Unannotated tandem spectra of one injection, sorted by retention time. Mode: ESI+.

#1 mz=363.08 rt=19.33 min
strong (>30%): 345.1190
medium (5-30%): 217.1470 235.0506 301.1956 305.0965 317.1971 327.0532 333.1499 344.1419
weak (<5%): 230.2458 236.0346 249.1486 285.1445 319.1534

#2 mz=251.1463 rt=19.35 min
strong (>30%): 191.0191 200.1081 205.0014 233.0688
medium (5-30%): 163.0316 177.0457 179.0144 199.1674
weak (<5%): 204.0970

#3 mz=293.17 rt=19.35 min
strong (>30%): 275.0792
medium (5-30%): 217.0656 219.1508 220.1762 235.1177 247.0742 249.1209 257.2855 263.0849 265.1361
weak (<5%): 199.0630 205.0543 233.2749 276.0919

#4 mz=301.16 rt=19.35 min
strong (>30%): 255.1249 283.1077
medium (5-30%): 213.1305 217.0708 227.2274 241.1391 256.1203 257.0446 259.0575 265.1072 273.2125 282.1703 284.0907
weak (<5%): 113.0090

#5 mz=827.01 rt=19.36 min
strong (>30%): 425.1611 555.1301 602.7642 671.2700 681.2487 708.7001 721.1847 736.6171 744.3351 753.7148 762.6728 766.6250 797.4937 808.1175

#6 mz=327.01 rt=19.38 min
strong (>30%): 250.8672 309.0974
medium (5-30%): 174.8408 281.0570 291.1519
weak (<5%): 267.0569 270.3041 283.2217 299.2785 308.1458

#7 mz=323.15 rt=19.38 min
strong (>30%): 251.1061 305.1873
medium (5-30%): 263.1359 277.1760 287.1713 290.9802 295.3128 306.1648
weak (<5%): 209.2200 220.7679 244.8233 249.0253 265.2111 281.2328

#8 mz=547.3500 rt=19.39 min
strong (>30%): 419.1642 529.1217
medium (5-30%): 251.1402 419.9887 479.1754 485.2048 487.2812 489.0950 501.2962 502.2167 503.2636 510.8174 511.3419 512.0535

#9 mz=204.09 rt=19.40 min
strong (>30%): 125.9733 186.0099 189.0036
medium (5-30%): 138.0699 167.9516 171.1099 174.9611
weak (<5%): 143.8755 176.0819

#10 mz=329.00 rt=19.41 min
strong (>30%): 250.9232 252.8722 311.0729
medium (5-30%): 98.9451 174.9120 176.8517 245.0538 269.0566 283.1046 284.0230 292.9529 310.2374
weak (<5%): 217.1159 301.1928

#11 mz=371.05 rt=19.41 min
strong (>30%): 229.0732 243.1171 244.1023 353.1473
medium (5-30%): 187.0697 215.0635 225.0877 227.1578 315.2296 325.0994 327.1959 335.2327 352.1452 354.0688

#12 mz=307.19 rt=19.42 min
strong (>30%): 289.1351
medium (5-30%): 247.1822 261.1697 271.0824 290.1284
weak (<5%): 219.2056 235.2366 243.2057 245.1623 263.2509 279.2047

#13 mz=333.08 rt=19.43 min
strong (>30%): 315.0808
medium (5-30%): 255.1259 269.1451 271.2666 273.0989 279.1741 287.0859 289.0802 296.7003 297.2296 305.1409 314.1937
weak (<5%): 205.2368 227.0161

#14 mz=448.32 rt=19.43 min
strong (>30%): 251.1114 430.1077 431.0870
medium (5-30%): 245.1391 366.1111 373.8692 388.3058 390.1511 403.0184 404.1747 411.9807 413.0019 429.2216 433.1080

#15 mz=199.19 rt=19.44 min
strong (>30%): 171.0336 180.9971
medium (5-30%): 68.8909 83.0266 95.0777 95.9227 97.0550 98.0046 125.0850 139.9297 143.0508 156.9916 182.1041 184.1532

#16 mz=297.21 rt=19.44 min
strong (>30%): 279.1118
medium (5-30%): 237.1286 239.1709 251.1691 252.0633 253.0541 255.2113 261.2123 278.2304 280.0933
weak (<5%): 225.0932 241.1915 269.1175

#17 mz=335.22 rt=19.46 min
strong (>30%): 317.1611
medium (5-30%): 271.1274 289.1614 299.0982 303.0870 318.1564
weak (<5%): 247.1189 261.1274 275.1472

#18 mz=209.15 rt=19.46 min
strong (>30%): 190.9833 194.0876
medium (5-30%): 124.9619 149.0145 151.1249 153.0285 163.1030 167.0256 181.1735
weak (<5%): 108.9408 135.1005 165.0712 179.0291 192.2208

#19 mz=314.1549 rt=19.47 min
strong (>30%): 296.1636
medium (5-30%): 230.0473 254.1054 268.0760 269.1129 270.2498 278.1730 286.1295 297.0484
weak (<5%): 217.1161 229.2041 232.2183 237.2851

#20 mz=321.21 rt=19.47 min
strong (>30%): 303.0373
medium (5-30%): 261.0399 275.0942 285.0878 293.1419
weak (<5%): 205.2084 247.1109 257.1042 259.1425 288.9835

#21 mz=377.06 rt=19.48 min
strong (>30%): 359.0860
medium (5-30%): 231.1007 331.1104 341.1750 358.2541
weak (<5%): 189.0229 349.0710

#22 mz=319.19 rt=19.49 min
strong (>30%): 301.0774
medium (5-30%): 191.1070 245.2026 251.1717 255.1490 259.1364 261.1781 273.1788 283.2302 291.0843
weak (<5%): 193.1278 217.2461 221.1319 229.1859

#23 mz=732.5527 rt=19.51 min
strong (>30%): 650.7404 696.2188 714.0706 714.7964
medium (5-30%): 457.9582 505.2623 546.2891 557.6292 590.1475 601.4302 605.0858 642.0730 686.3090 715.3157

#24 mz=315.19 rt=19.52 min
strong (>30%): 297.0829
medium (5-30%): 241.0658 251.0599 255.1505 269.1436 279.1872 287.2469
weak (<5%): 177.1170 185.0966 186.9664 244.9222 257.1755 271.2436 273.2645

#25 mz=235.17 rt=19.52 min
strong (>30%): 179.0288 217.0119
medium (5-30%): 123.0880 147.0477 161.1344 175.0232 177.1075 189.0817 191.1779 193.1253 207.0591 218.1842
weak (<5%): 164.8652 220.0831

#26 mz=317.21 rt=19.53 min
strong (>30%): 299.0847
medium (5-30%): 253.2601 257.1061 271.0454 281.0450 289.1597
weak (<5%): 190.1068 241.1333 258.9334 272.1534 275.1893

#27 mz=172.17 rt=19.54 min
strong (>30%): 115.9928 130.0492
medium (5-30%): 88.9801 153.9915 157.0079
weak (<5%): 60.0004 89.9325 131.0180 143.9796

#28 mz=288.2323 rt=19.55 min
strong (>30%): 116.9550 130.9817 146.1119 173.0672 270.1310
medium (5-30%): 88.0112 175.0666 228.0254 242.0979 243.2514 246.1670 271.0186
weak (<5%): 230.0293 252.0609

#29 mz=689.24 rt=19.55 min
strong (>30%): 525.1809 562.2684 652.3755 653.2068 670.3365 671.2389
medium (5-30%): 334.1766 427.8962 461.4024 641.2827 656.8434 659.0945 672.2186 680.2690

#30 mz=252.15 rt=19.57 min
strong (>30%): 191.0568 192.0205 205.0986 206.0313 233.0313 234.1158
medium (5-30%): 162.9881 164.0486 177.0437 178.0407 179.0932 180.0229 200.1131 201.0696

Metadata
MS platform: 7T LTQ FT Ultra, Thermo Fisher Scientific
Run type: pooled QC
Method: reverse phase LC, positive ESI, FT-ICR
Title: MetaboLights MTBLS281 - GNPS Sponge exhalent seawater contains a unique chemical profile of dissolved organic matter
